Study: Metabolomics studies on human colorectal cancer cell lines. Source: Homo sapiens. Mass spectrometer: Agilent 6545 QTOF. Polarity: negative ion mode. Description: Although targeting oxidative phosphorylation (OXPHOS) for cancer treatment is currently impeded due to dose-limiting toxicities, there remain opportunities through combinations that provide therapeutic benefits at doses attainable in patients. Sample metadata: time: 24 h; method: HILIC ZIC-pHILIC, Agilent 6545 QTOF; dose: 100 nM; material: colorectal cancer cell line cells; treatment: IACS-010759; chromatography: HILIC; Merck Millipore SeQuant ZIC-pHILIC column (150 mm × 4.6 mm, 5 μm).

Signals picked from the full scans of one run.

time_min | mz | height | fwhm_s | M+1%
28.74 | 180.989 | 1.3e4 | 5 | -
28.74 | 176.895 | 1.3e4 | 4 | -
28.74 | 293.175 | 1.3e4 | 9 | -
28.74 | 338.970 | 1.2e4 | 5 | -
28.74 | 188.982 | 1.1e4 | 6 | -
28.74 | 171.012 | 1.1e4 | 5 | -
28.75 | 406.900 | 8.6e4 | 4 | 20
28.75 | 484.879 | 5.5e4 | 4 | 26
28.75 | 406.924 | 4.2e4 | 4 | -
28.75 | 230.986 | 2.2e4 | 5 | -
28.75 | 388.890 | 1.2e4 | 4 | -
28.75 | 231.005 | 1.1e4 | 5 | -
28.76 | 473.847 | 5.7e4 | 4 | -
28.76 | 562.858 | 2.6e4 | 5 | 33
28.76 | 440.893 | 2.5e4 | 5 | -
28.76 | 588.849 | 2.5e4 | 4 | 35
28.76 | 416.896 | 1.6e4 | 4 | -
28.76 | 318.887 | 1.4e4 | 4 | -
28.76 | 640.831 | 1.3e4 | 4 | 35
28.76 | 196.904 | 1.1e4 | 7 | -
28.77 | 94.981 | 3.4e5 | 6 | -
28.77 | 336.897 | 3.0e5 | 4 | 23
28.77 | 396.863 | 2.6e5 | 4 | 28
28.77 | 474.841 | 2.5e5 | 4 | 34
28.77 | 94.993 | 1.8e5 | 5 | -
28.77 | 336.917 | 1.6e5 | 4 | -
28.77 | 414.877 | 1.4e5 | 4 | 28
28.77 | 474.865 | 1.4e5 | 5 | 33
28.77 | 396.886 | 1.3e5 | 4 | 28
28.77 | 518.851 | 1.1e5 | 4 | 38
28.77 | 335.900 | 6.9e4 | 4 | -
28.77 | 578.817 | 6.4e4 | 4 | 45
28.77 | 456.830 | 6.4e4 | 4 | 36
28.77 | 76.971 | 6.3e4 | 5 | -
28.77 | 440.871 | 6.0e4 | 5 | 31
28.77 | 395.867 | 5.8e4 | 5 | -
28.77 | 534.810 | 5.5e4 | 4 | 39
28.77 | 258.920 | 5.3e4 | 5 | 15
28.77 | 596.827 | 5.1e4 | 4 | 49
28.77 | 500.839 | 4.8e4 | 4 | 40
